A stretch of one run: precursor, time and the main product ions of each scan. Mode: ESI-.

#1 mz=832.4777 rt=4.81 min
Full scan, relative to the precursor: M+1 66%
91.1224:40 221.1544:56 282.8577:40 297.0645:40 362.1720:100 400.3009:41

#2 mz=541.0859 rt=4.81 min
60.9027:25 213.0134:70 215.1039:46 215.1307:43 262.8777:15 302.1860:22 390.7385:12 497.0972:100

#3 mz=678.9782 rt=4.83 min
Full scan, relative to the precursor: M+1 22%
60.0671:18 74.9415:18 166.9919:80 195.9108:19 215.8613:100 245.0600:19

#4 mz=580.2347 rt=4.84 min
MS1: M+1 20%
60.9109:40 78.9580:100 196.0368:24 215.0844:74 215.1109:72 283.2628:22 285.9789:63 286.8452:19 348.1586:18 367.0397:27 441.2113:19 536.2425:21

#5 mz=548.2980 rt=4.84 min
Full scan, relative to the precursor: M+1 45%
56.9221:7 60.9080:10 60.9109:8 78.9578:10 108.8673:8 158.1352:8 196.0383:19 215.0780:52 215.1030:15 283.2652:100 302.2321:9 389.2084:8 480.3093:15

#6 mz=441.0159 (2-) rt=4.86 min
55.4541:8 57.0223:6 59.6063:6 60.6907:10 73.3638:6 96.9590:50 108.0317:7 117.1171:6 143.6083:7 146.9234:6 157.4503:8 217.4796:25 294.1492:8 295.8243:6 441.0185:100

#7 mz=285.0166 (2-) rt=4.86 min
54.7210:6 58.0788:6 60.6898:13 74.3770:6 77.4435:6 111.5269:6 124.4663:6 130.4804:6 172.5703:6 216.9881:15 217.4589:20 228.9600:7 244.9845:26 257.0213:100 264.9890:38 302.2311:8

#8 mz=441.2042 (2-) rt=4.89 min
54.2778:7 60.7841:12 72.9060:6 74.2956:6 80.6618:6 87.3132:7 96.9589:62 106.7451:6 143.4207:8 160.8412:11 199.4849:7 215.9969:13 216.0221:33 222.8476:8 254.1536:15 294.1494:9 420.9958:7 441.2023:100 461.3926:7

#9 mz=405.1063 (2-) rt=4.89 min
60.7820:17 60.7850:13 77.7063:11 93.2933:10 104.0151:10 120.7491:9 125.8723:38 126.8803:76 127.8312:11 133.2528:10 216.0035:61 267.4129:10 277.8369:11 385.0089:12 392.8129:12 405.1060:100

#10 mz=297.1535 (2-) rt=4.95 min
54.0284:1 54.7054:1 60.8665:1 60.9379:1 120.8774:1 131.1346:1 142.7891:1 183.0116:9 184.0192:2 202.2919:1 215.3227:1 215.3475:4 216.0108:1 228.9898:2 236.9979:1 248.9950:1 256.9848:3 266.8264:1 276.9915:3 297.1534:100

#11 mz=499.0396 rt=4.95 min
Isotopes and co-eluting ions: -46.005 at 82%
58.9212:17 400.8473:21 453.0328:100 457.8683:21

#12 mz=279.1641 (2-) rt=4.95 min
60.9880:3 65.5894:1 96.9591:41 115.7905:1 120.7746:1 139.1356:1 217.9216:1 218.9870:3 220.5883:1 223.5623:1 238.9932:5 258.9986:4 279.1636:100 295.7651:1

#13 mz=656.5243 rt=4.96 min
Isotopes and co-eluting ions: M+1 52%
60.9840:53 60.9870:43 61.9874:100 69.0974:35 102.0714:30 302.1851:61 354.3536:46

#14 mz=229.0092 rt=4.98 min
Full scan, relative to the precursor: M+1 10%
229.0091:100

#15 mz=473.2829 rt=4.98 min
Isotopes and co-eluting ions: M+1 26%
57.0251:4 96.9600:4 118.0857:4 205.1600:6 390.3189:5 412.9930:6 432.9938:5 473.2821:100

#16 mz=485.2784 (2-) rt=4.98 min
60.8300:10 60.8331:10 93.2275:7 96.9589:44 167.4057:8 167.5096:8 215.5578:14 215.5822:48 262.5863:9 302.1945:10 345.9453:8 485.2792:100

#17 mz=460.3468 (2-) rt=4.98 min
59.2430:9 60.8307:15 68.5808:10 74.4287:9 81.5840:9 175.0844:9 212.9445:9 215.5741:61 218.0191:9 288.2927:100 300.3681:9 456.4971:11 460.3459:19

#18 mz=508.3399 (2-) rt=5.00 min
51.1565:4 55.8301:4 60.9047:9 67.0314:3 74.7915:4 77.2851:3 78.9579:6 80.7909:3 115.1923:4 117.6966:4 126.0210:3 137.2971:4 150.4808:4 185.9002:3 215.1142:8 215.1402:21 224.0679:11 283.2644:100 302.1942:6 313.2143:4 352.3104:3 508.3380:7

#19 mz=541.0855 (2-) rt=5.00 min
59.1797:10 59.7817:10 60.8170:14 77.5959:11 99.8632:13 104.7394:12 146.9385:12 155.8117:10 190.3927:11 213.0146:74 215.7032:41 215.7302:28 476.4215:12 497.0973:100

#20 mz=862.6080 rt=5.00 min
60.9858:100 213.0136:76 214.1880:41 218.7571:41 270.0481:51 278.0828:43 355.6807:48 520.3934:57 541.1321:50

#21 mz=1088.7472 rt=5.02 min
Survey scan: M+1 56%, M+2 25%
95.9328:32 101.0702:45 143.1184:51 155.0820:73 167.0049:33 186.1248:44 197.1293:100 703.0228:39 1088.7377:67

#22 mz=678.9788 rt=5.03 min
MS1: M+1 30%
60.9101:16 166.9924:58 172.0751:15 215.0924:100 314.9874:23 425.8709:16

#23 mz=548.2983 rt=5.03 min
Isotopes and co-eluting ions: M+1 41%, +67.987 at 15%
78.9575:9 196.0379:17 217.1907:32 219.1300:7 283.2638:100 345.0009:7 368.6890:8 480.3103:8

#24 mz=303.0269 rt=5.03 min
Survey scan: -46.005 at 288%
79.9562:37 132.8591:12 216.9885:43 242.9857:13 254.9846:24 257.0221:100 262.9916:27 282.9785:28

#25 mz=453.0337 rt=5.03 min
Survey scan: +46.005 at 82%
136.0762:8 143.0110:23 213.0143:56 238.2168:8 281.2488:13 387.4336:9 453.0356:100

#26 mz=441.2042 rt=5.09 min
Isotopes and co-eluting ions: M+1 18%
70.0526:4 96.9590:8 185.0460:4 192.8643:4 254.1546:7 282.6955:5 294.1518:9 441.1998:100

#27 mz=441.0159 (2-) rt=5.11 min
60.8141:6 78.7401:5 96.9591:12 99.8588:5 147.0109:5 191.7129:5 215.6967:24 215.7230:14 223.8710:5 294.1478:6 302.2319:9 425.2391:7 429.1078:5 441.0163:100

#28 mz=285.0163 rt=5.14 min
150.0966:7 178.9920:10 216.9891:14 244.9834:21 257.0214:100 264.9903:30

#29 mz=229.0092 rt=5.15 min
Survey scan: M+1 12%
229.0091:100

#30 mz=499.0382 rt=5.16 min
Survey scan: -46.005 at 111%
60.9874:26 159.0502:20 302.2341:33 453.0330:100 469.4502:18

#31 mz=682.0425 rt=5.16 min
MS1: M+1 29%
60.9863:82 60.9893:100 135.8482:54 213.0144:75 325.0871:62 453.0332:75 525.7565:60 574.8964:59 586.3668:62

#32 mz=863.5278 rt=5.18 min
60.9872:29 60.9919:34 60.9950:42 104.9458:27 119.0278:27 159.1346:26 213.0138:100 420.8953:28 617.2900:33

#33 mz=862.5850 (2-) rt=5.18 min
172.6892:30 175.9202:31 387.0273:53 435.0242:100 1151.2632:30

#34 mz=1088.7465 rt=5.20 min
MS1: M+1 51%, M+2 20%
101.0706:20 143.1179:26 187.1734:13 197.1288:56 227.7983:15 256.2027:16 284.3023:14 508.3516:18 893.6161:30 932.6422:25 1088.7429:100

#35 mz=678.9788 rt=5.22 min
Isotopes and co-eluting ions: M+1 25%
117.0005:21 135.9095:19 148.0312:20 166.9919:100 217.1829:64 511.0770:25 551.4009:18

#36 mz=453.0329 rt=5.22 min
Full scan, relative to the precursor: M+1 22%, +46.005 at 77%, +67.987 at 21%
60.9859:10 60.9891:12 143.0104:22 163.8950:8 213.0141:47 302.1890:14 453.0342:100

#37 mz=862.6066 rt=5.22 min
69.9520:81 406.8490:100

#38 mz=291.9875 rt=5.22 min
60.6917:3 60.6950:4 77.6554:3 77.9643:4 81.6593:3 97.8299:3 101.1791:3 109.5391:3 217.3540:11 228.0252:94 291.9872:100

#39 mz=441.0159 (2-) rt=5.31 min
50.1754:5 50.7411:5 51.9367:5 58.9569:5 59.6209:5 60.8142:10 63.3066:5 87.8865:5 96.9589:6 102.9474:5 112.1504:6 215.7051:39 229.2511:5 234.4937:6 342.7986:6 420.9882:5 437.5967:7 441.0174:100

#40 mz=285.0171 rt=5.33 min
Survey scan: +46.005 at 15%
71.0278:6 178.9915:9 216.9890:14 244.9840:18 257.0216:100 264.9907:24

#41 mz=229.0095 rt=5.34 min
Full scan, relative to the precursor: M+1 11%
229.0094:100

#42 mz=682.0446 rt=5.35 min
60.9863:86 131.1442:52 302.2319:100 453.0327:70 682.0463:65

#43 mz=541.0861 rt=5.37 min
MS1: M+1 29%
60.9015:15 60.9046:13 103.9145:12 173.1994:13 213.0141:96 215.1085:64 215.1368:40 219.1857:12 497.0957:100 521.0281:13

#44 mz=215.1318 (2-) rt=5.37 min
54.6890:19 60.9891:19 63.4342:15 77.2084:15 79.5628:16 85.3852:14 100.5796:15 122.8933:51 125.8723:56 128.9944:43 157.8624:24 166.9916:81 174.9998:21 186.8974:72 194.9874:100 215.1286:28

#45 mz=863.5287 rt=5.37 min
60.9863:84 197.0742:31 213.0146:100 276.8423:42 289.3298:34 628.7303:41

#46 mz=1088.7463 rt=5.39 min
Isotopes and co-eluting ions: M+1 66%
101.0701:19 143.1180:29 155.0822:41 186.1245:35 197.1287:100 218.9686:45 256.2019:38 257.1622:23 299.2072:25 508.3557:23 569.7665:22 738.9112:26 891.9614:30 893.6282:29 1088.7332:31

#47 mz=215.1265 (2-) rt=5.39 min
60.9946:21 61.3456:17 113.2762:15 114.0840:16 122.8930:54 125.8721:58 128.9950:35 157.8622:19 163.0376:15 166.9924:78 186.8975:47 194.9869:100 195.0056:22 196.3116:17 215.1282:30 218.9675:15

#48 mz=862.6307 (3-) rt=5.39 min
302.1856:100 1188.0302:63 1889.2328:60

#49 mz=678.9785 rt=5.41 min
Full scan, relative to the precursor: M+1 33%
74.0587:21 95.1177:19 114.0431:21 166.9915:100 224.1292:23 302.1963:31

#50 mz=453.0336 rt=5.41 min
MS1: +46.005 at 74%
143.0105:25 213.0134:50 217.1827:23 239.0131:7 453.0340:100

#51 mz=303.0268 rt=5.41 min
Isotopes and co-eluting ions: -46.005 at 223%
60.9866:14 60.9897:19 133.0634:10 216.9878:23 217.1729:12 257.0207:100 262.9936:16 282.9785:26

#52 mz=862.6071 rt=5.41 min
60.9887:100 213.0136:99 224.8677:52 302.2407:98 548.2742:62

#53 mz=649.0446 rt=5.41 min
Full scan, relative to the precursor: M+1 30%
51.0414:20 60.9859:39 147.8617:23 155.0919:19 249.0639:28 358.4114:22 435.0221:26 530.3710:22 647.5294:20 649.0461:100

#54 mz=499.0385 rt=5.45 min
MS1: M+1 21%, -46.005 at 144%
125.0966:22 244.0121:20 255.2325:27 272.9064:20 278.9881:17 355.2719:23 379.0971:18 453.0315:100

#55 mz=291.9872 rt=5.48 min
62.9857:3 202.8722:3 228.0249:99 291.9872:100

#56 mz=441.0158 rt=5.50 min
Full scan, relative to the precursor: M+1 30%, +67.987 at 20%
60.8360:9 81.4786:5 92.6228:5 94.1195:5 128.4126:6 215.5381:14 215.5636:22 274.6755:6 344.4838:6 363.4607:6 441.0173:100

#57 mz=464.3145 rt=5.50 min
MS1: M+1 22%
60.9868:20 60.9899:25 78.9581:100 88.8714:15 96.9592:77 106.9227:15 111.9147:15 140.0107:59 147.0040:14 196.0364:57 267.2688:38 302.2345:40 449.2227:16 464.3126:83

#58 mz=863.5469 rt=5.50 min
60.9847:70 118.0406:34 147.9870:35 213.0137:100 302.2376:82 366.8071:40 600.3600:39 616.8439:40

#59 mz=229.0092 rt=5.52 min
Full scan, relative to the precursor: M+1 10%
229.0091:100

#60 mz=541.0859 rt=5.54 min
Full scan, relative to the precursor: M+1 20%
53.9182:13 60.9150:10 60.9888:25 62.9815:12 87.0381:10 94.8739:10 96.9046:10 213.0140:100 294.2685:14 497.0942:96 534.9828:12

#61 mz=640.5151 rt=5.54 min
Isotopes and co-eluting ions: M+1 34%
60.9856:100 229.0839:35 237.2467:40 314.9678:37 451.1183:42 630.2981:46

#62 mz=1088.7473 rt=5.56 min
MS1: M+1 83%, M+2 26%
101.0713:38 126.9788:29 143.1178:55 143.9902:37 155.0819:75 186.1245:47 197.1290:100 761.5331:37 893.6220:54

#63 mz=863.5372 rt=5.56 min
213.0132:100 247.1734:47 302.1900:51 672.6115:52

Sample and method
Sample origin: Mus musculus
Mass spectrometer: Thermo Q Exactive HF-X Orbitrap
Sample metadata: material: liver; extract: water/methanol/MTBE liquid-liquid partition; genotype: wild type; method: reversed phase C18 lipidomics, positive/negative switching; strain: C57BL/6J; experimental factor(s): p53 +/+
Data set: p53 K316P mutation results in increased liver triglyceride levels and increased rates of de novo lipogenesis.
